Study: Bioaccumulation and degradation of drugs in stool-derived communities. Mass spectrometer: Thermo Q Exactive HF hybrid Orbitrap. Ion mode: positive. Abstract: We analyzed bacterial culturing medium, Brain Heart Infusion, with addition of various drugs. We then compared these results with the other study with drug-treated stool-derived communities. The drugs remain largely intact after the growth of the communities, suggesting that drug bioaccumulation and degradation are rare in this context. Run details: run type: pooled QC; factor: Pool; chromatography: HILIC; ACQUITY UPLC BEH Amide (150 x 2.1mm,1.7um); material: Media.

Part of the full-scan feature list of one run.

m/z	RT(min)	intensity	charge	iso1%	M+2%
330.1661	2.36	4.2e6	1	16	-
588.3502	2.36	1.7e6	-	-	-
227.1391	2.36	1.6e6	-	-	-
550.7931	2.36	1.5e6	2	63	-
360.1920	2.36	1.4e6	-	-	-
292.1657	2.36	1.3e6	-	-	-
230.1520	2.36	1.3e6	-	-	-
130.0865	2.36	1.2e6	-	-	-
384.1894	2.36	1.1e6	-	-	-
370.1741	2.36	1.1e6	-	-	-
562.2907	2.36	9.0e5	-	-	-
569.7697	2.36	9.0e5	2	62	-
88.1125	2.36	8.7e5	-	-	-
327.1429	2.36	8.2e5	-	-	-
397.1847	2.36	7.8e5	-	-	-
213.1234	2.36	7.7e5	-	-	-
600.2466	2.36	6.7e5	-	-	-
114.0664	2.36	6.2e5	-	-	-
333.1214	2.36	5.8e5	-	-	-
340.1636	2.37	5.0e6	1	18	-
144.1019	2.37	3.3e6	-	-	-
182.0813	2.37	3.3e6	-	-	-
160.0970	2.37	1.7e6	-	-	-
368.1220	2.37	1.6e6	-	-	-
631.3453	2.37	1.3e6	-	-	-
711.8619	2.37	1.0e6	-	-	-
132.0868	2.37	9.4e5	-	-	-
626.3077	2.37	6.7e5	-	-	-
403.2552	2.37	6.1e5	-	-	-
169.0972	2.37	5.5e5	-	-	-
618.3603	2.37	5.3e5	-	-	-
425.2755	2.37	4.9e5	-	-	-
350.1740	2.37	4.1e5	-	-	-
360.1321	2.37	2.7e6	-	-	-
212.1394	2.37	2.3e6	-	-	-
356.1584	2.37	1.4e6	-	-	-
270.1561	2.37	1.2e6	-	-	-
479.2978	2.37	9.5e5	-	-	-
751.3652	2.37	6.6e5	-	-	-
803.4419	2.37	5.8e5	-	-	-
